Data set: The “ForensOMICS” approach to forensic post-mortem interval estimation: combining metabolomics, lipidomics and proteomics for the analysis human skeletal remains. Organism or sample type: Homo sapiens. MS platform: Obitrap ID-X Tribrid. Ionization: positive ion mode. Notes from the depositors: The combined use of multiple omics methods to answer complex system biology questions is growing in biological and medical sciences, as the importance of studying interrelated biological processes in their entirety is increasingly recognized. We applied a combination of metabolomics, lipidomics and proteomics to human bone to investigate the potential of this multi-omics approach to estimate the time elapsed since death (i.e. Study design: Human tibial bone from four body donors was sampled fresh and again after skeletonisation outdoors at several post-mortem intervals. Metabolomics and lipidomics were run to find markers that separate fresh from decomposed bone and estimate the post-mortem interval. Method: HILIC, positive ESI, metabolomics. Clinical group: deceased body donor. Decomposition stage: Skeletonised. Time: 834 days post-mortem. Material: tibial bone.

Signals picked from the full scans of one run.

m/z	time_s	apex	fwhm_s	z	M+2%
815.0758	246	8.7e4	4	-	-
612.4250	246	6.8e4	6	-	-
349.1824	246	6.3e4	2	-	-
822.5540	246	6.1e4	3	-	-
688.4327	246	6.0e4	15	-	-
582.3701	246	5.1e4	5	-	-
118.0858	246	3.1e5	7	-	-
143.0810	246	1.3e5	6	-	-
553.0189	246	5.7e4	8	-	-
299.1703	246	5.5e4	6	-	-
144.1126	247	1.9e5	5	-	-
112.0864	247	1.5e5	9	-	-
112.0388	247	7.7e4	5	-	-
213.1702	247	7.5e4	6	-	-
160.6832	247	6.9e4	5	-	-
159.5348	247	6.4e4	6	-	-
173.4599	247	1.2e5	3	-	-
232.1534	249	1.8e5	6	-	-
328.1966	250	1.7e5	5	-	-
252.1332	250	9.1e4	5	-	-
343.2331	250	7.5e4	4	-	-
116.0813	250	7.4e4	5	-	-
155.1173	250	6.1e4	14	-	-
385.1476	250	5.9e4	8	-	-
346.1388	250	5.5e4	9	-	-
384.2236	250	8.0e4	6	-	-
160.1110	251	1.7e5	3	-	-
428.2490	251	6.9e4	7	-	-
153.0654	251	5.2e4	8	-	-
113.1068	252	2.4e5	5	-	-
154.0969	252	2.2e5	5	-	-
150.0577	252	2.0e5	4	-	-
135.0911	252	1.6e5	5	-	-
441.2445	252	1.4e5	7	-	-
651.4535	252	1.3e5	2	-	-
424.2183	252	1.3e5	5	-	-
279.1556	252	1.3e5	3	-	-
170.0917	252	1.2e5	6	-	-
311.1702	252	1.2e5	5	-	-
363.1651	252	1.2e5	7	-	-
